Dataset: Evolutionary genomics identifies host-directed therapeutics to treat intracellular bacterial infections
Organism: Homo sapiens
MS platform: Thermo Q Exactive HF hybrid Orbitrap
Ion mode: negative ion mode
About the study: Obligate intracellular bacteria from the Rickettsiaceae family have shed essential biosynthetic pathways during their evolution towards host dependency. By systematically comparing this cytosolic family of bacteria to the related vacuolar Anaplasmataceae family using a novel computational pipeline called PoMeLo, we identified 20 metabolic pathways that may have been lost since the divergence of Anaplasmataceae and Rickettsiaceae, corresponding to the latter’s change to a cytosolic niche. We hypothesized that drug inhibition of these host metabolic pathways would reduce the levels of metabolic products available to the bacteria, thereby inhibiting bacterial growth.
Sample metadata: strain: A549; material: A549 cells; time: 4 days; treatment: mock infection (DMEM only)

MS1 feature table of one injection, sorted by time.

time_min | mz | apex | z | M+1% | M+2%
0.03 | 228.9790 | 6.9e5 | - | - | -
0.04 | 231.9315 | 2.9e5 | - | - | -
0.04 | 232.9752 | 8.2e5 | - | - | -
0.39 | 275.8241 | 1.5e6 | - | - | -
0.39 | 273.8272 | 1.5e6 | - | - | -
0.39 | 220.8138 | 5.7e5 | - | - | -
0.39 | 243.9678 | 3.2e5 | - | - | -
0.39 | 224.8266 | 2.0e5 | - | - | -
0.39 | 226.9780 | 4.1e5 | - | - | -
0.39 | 245.1028 | 1.9e5 | - | - | -
0.41 | 236.0959 | 1.5e6 | - | - | -
0.41 | 280.9523 | 9.4e5 | - | - | -
0.41 | 255.1600 | 6.2e5 | - | - | -
0.41 | 227.0919 | 5.6e5 | - | - | -
0.41 | 294.9515 | 4.1e5 | - | - | -
0.41 | 282.9480 | 2.5e5 | - | - | -
0.41 | 255.1230 | 2.5e5 | - | - | -
0.41 | 229.1441 | 2.4e5 | - | - | -
0.41 | 337.2050 | 2.0e5 | - | - | -
0.41 | 273.1344 | 1.9e5 | - | - | -
0.41 | 269.1397 | 1.7e5 | - | - | -
0.42 | 311.1687 | 1.7e6 | 1 | 16 | -
0.42 | 339.1997 | 1.5e6 | - | - | -
0.42 | 301.7881 | 7.5e5 | - | - | -
0.42 | 497.1672 | 7.2e5 | - | - | -
0.42 | 248.0797 | 4.7e5 | - | - | -
0.42 | 297.1529 | 4.5e5 | - | - | -
0.42 | 252.0733 | 3.9e5 | - | - | -
0.42 | 236.0782 | 3.4e5 | - | - | -
0.42 | 227.1285 | 2.1e5 | - | - | -
0.42 | 241.1442 | 2.0e5 | - | - | -
0.42 | 281.1393 | 2.0e5 | - | - | -
0.42 | 665.3561 | 1.8e5 | - | - | -
0.42 | 241.2169 | 2.6e5 | - | - | -
0.42 | 250.1446 | 1.9e5 | - | - | -
0.43 | 265.1478 | 1.3e6 | - | - | -
0.43 | 445.2599 | 1.1e6 | - | - | -
0.43 | 239.1286 | 7.2e5 | - | - | -
0.43 | 562.9571 | 6.1e5 | - | - | -
0.43 | 271.1187 | 2.4e5 | - | - | -
0.43 | 257.1393 | 2.2e5 | - | - | -
0.43 | 255.0871 | 2.1e5 | - | - | -
0.44 | 388.9844 | 1.8e6 | - | - | -
0.44 | 403.0000 | 1.0e6 | - | - | -
0.44 | 345.1551 | 8.7e5 | - | - | -
0.44 | 688.9655 | 7.5e5 | - | - | -
0.44 | 371.1707 | 6.4e5 | - | - | -
0.44 | 456.9718 | 6.0e5 | - | - | -
0.44 | 374.9690 | 6.0e5 | - | - | -
0.44 | 387.1663 | 5.7e5 | - | - | -
0.44 | 421.2079 | 5.6e5 | - | - | -
0.44 | 241.1076 | 5.3e5 | - | - | -
0.44 | 417.2124 | 5.1e5 | - | - | -
0.44 | 315.1449 | 4.3e5 | - | - | -
0.44 | 243.1234 | 4.0e5 | - | - | -
0.44 | 387.2028 | 3.9e5 | - | - | -
0.44 | 389.1821 | 3.9e5 | - | - | -
0.44 | 442.9564 | 3.9e5 | - | - | -
0.44 | 373.1496 | 3.2e5 | - | - | -
0.44 | 301.7956 | 9.9e5 | - | - | -
0.46 | 324.1791 | 2.0e5 | - | - | -
0.46 | 273.9672 | 3.5e5 | - | - | -
0.46 | 488.1684 | 2.9e5 | - | - | -
0.46 | 552.1634 | 2.6e5 | - | - | -
0.46 | 401.1816 | 2.0e5 | - | - | -
0.47 | 374.1756 | 5.5e5 | - | - | -
0.47 | 438.1705 | 3.8e5 | - | - | -
0.47 | 327.1449 | 3.5e5 | - | - | -
0.47 | 253.1445 | 3.0e5 | - | - | -
0.47 | 239.0670 | 3.0e5 | - | - | -
0.47 | 498.1917 | 2.5e5 | - | - | -
0.47 | 273.1345 | 2.2e5 | - | - | -
0.47 | 283.1549 | 1.9e5 | - | - | -
0.47 | 484.1763 | 1.9e5 | - | - | -
0.48 | 221.1179 | 5.7e5 | - | - | -
0.48 | 239.0919 | 5.0e5 | - | - | -
0.48 | 241.1443 | 2.7e5 | - | - | -
0.48 | 359.1712 | 2.3e5 | - | - | -
0.48 | 434.1965 | 1.8e5 | - | - | -
0.49 | 335.1105 | 4.4e5 | - | - | -
0.49 | 388.1913 | 2.5e5 | - | - | -
0.49 | 257.1029 | 1.9e5 | - | - | -
0.49 | 375.2024 | 1.9e5 | - | - | -
0.49 | 433.2080 | 2.5e5 | - | - | -
0.49 | 447.2238 | 2.4e5 | 1 | 26 | -
0.49 | 229.1442 | 1.9e5 | - | - | -
0.49 | 357.1556 | 1.9e5 | - | - | -
0.49 | 431.2287 | 1.8e5 | - | - | -
0.50 | 361.1505 | 2.6e5 | - | - | -
0.50 | 405.2135 | 1.8e5 | - | - | -
0.50 | 314.2087 | 2.9e5 | - | - | -
0.50 | 257.1758 | 1.8e5 | - | - | -
0.51 | 353.2333 | 1.7e5 | - | - | -
0.52 | 447.1345 | 3.0e5 | - | - | -
0.52 | 277.1446 | 3.0e5 | - | - | -
0.52 | 270.2077 | 2.6e5 | 1 | 21 | -
0.53 | 236.1051 | 1.4e6 | 1 | 13 | -
0.53 | 269.1759 | 2.5e5 | - | - | -
0.53 | 220.1462 | 2.2e5 | - | - | -
0.53 | 316.9675 | 2.1e5 | - | - | -
0.53 | 361.1635 | 2.0e5 | - | - | -
0.53 | 221.1543 | 1.0e6 | 1 | 14 | -
0.53 | 297.9590 | 2.9e5 | - | - | -
0.53 | 407.1688 | 2.7e5 | - | - | -
0.53 | 271.1917 | 2.7e5 | - | - | -
0.53 | 375.1790 | 2.6e5 | 1 | 20 | -
0.53 | 225.1492 | 1.8e5 | - | - | -
0.55 | 311.1864 | 5.8e5 | 1 | 17 | -
0.55 | 229.1806 | 4.7e5 | 1 | 12 | -
0.55 | 313.1196 | 1.9e5 | - | - | -
0.55 | 223.1335 | 2.0e5 | - | - | -
0.56 | 227.1649 | 4.0e5 | - | - | -
0.56 | 502.0146 | 1.8e5 | - | - | -
0.56 | 224.1653 | 3.6e5 | 1 | 15 | -
0.57 | 249.1495 | 6.2e5 | 1 | 20 | -
0.57 | 492.0762 | 5.9e5 | 1 | 27 | -
0.58 | 283.1915 | 2.2e5 | 1 | 27 | -
0.59 | 365.1183 | 2.2e5 | 1 | 37 | -
0.60 | 341.9851 | 8.8e5 | - | - | -
0.60 | 382.9592 | 2.3e5 | - | - | -
0.60 | 228.0697 | 2.2e5 | - | - | -
0.60 | 285.2072 | 3.1e5 | 1 | 19 | -
0.61 | 421.2685 | 2.3e5 | - | - | -
0.61 | 243.1964 | 6.1e5 | 1 | 17 | -
0.62 | 375.2420 | 4.5e5 | 1 | 20 | 27
0.62 | 240.1603 | 3.3e5 | - | - | -
0.62 | 453.2586 | 2.7e5 | - | - | -
0.63 | 241.1807 | 4.2e5 | 1 | 17 | -
0.64 | 445.1871 | 5.3e5 | - | - | -
0.65 | 449.3276 | 2.3e5 | 1 | 30 | -
0.65 | 341.2334 | 1.8e5 | - | - | -
0.65 | 275.1655 | 4.0e5 | - | - | -
0.66 | 223.0280 | 2.0e5 | - | - | -
0.67 | 359.1841 | 2.3e5 | - | - | -
0.68 | 255.1965 | 6.4e5 | 1 | 17 | -
0.69 | 269.2123 | 6.6e5 | 1 | 22 | -
0.69 | 508.1826 | 3.5e5 | 1 | 31 | -
0.70 | 505.2085 | 5.3e5 | 1 | 25 | -
0.70 | 481.1635 | 3.8e5 | 1 | 36 | 32
0.70 | 475.1976 | 3.7e5 | - | - | -
0.70 | 491.1925 | 3.3e5 | 1 | 25 | -
0.70 | 350.1255 | 3.1e5 | - | - | -
0.70 | 347.1508 | 2.5e5 | - | - | -
0.70 | 489.2134 | 4.9e5 | 1 | 34 | -
0.70 | 416.0221 | 4.7e5 | 1 | 15 | -
0.70 | 257.2121 | 1.9e5 | - | - | -
0.71 | 297.1529 | 1.8e6 | 1 | 20 | 5
0.71 | 402.0064 | 3.3e5 | - | - | -
0.71 | 333.2073 | 3.4e5 | 1 | 21 | -
0.71 | 432.2791 | 1.9e5 | 1 | 37 | -
0.72 | 345.2646 | 6.1e5 | 1 | 22 | -
0.73 | 562.9573 | 2.0e5 | - | - | -
0.74 | 311.9748 | 4.0e5 | - | - | -
0.76 | 284.2232 | 3.2e5 | 1 | 17 | -
0.78 | 489.2134 | 7.6e5 | 1 | 32 | 5
0.78 | 475.1975 | 4.7e5 | 1 | 31 | -
0.78 | 472.1978 | 2.3e5 | 1 | 28 | -
0.79 | 465.1687 | 3.1e5 | 1 | 27 | 33
0.82 | 271.2280 | 7.2e5 | 1 | 15 | -
0.83 | 619.2898 | 4.3e5 | - | - | -
0.84 | 309.1743 | 1.1e6 | 1 | 17 | -
0.84 | 371.2804 | 3.1e5 | 1 | 24 | -
0.84 | 393.1719 | 2.2e5 | - | - | -
0.86 | 235.1701 | 2.6e5 | 1 | 23 | -
0.90 | 555.2734 | 3.4e5 | 1 | 27 | -
0.91 | 595.2898 | 1.9e5 | 1 | 30 | -
0.93 | 321.2436 | 1.8e5 | - | - | -
0.94 | 434.2372 | 2.6e5 | 1 | 34 | -
0.95 | 353.2005 | 6.2e5 | 1 | 20 | -
0.95 | 526.3157 | 2.8e5 | 1 | 24 | -
0.95 | 512.2998 | 2.4e5 | 1 | 27 | -
0.97 | 479.2839 | 6.9e5 | 1 | 31 | -
0.97 | 498.2632 | 6.8e5 | 1 | 28 | -
0.98 | 421.2268 | 2.4e5 | - | - | -
1.01 | 407.1874 | 1.9e5 | - | - | -
1.02 | 397.2266 | 3.6e5 | 1 | 20 | -
1.04 | 526.3153 | 3.9e5 | - | - | -
1.04 | 512.2998 | 2.8e5 | 1 | 39 | -
1.05 | 356.2054 | 5.0e5 | 1 | 19 | -
1.07 | 354.1504 | 1.2e6 | 1 | 22 | -
1.07 | 474.2626 | 8.6e5 | 1 | 33 | -
1.07 | 398.1401 | 6.2e5 | 1 | 27 | -
1.07 | 225.2220 | 3.6e5 | - | - | -
1.07 | 339.2150 | 2.6e5 | 1 | 22 | -
1.07 | 301.7885 | 2.1e5 | - | - | -
1.07 | 603.5036 | 1.8e5 | 1 | 56 | -
1.07 | 608.3761 | 4.0e5 | 1 | 39 | -
1.07 | 441.2527 | 3.1e5 | - | - | -
1.07 | 551.4494 | 1.9e5 | - | - | -
1.08 | 353.2309 | 4.4e5 | - | - | -
1.08 | 571.2891 | 3.3e5 | 1 | 26 | -
1.08 | 662.9514 | 2.9e5 | - | - | -
1.08 | 394.2626 | 2.0e5 | - | - | -
1.08 | 597.3052 | 7.9e5 | 1 | 27 | -
1.08 | 522.2840 | 7.1e5 | 1 | 34 | -
1.09 | 450.2627 | 1.2e6 | 1 | 26 | -
1.09 | 496.2683 | 2.2e5 | - | - | -
1.10 | 540.2946 | 3.4e5 | 1 | 30 | -
1.10 | 554.3104 | 4.1e5 | 1 | 33 | -
1.11 | 388.1554 | 7.5e5 | 1 | 25 | -
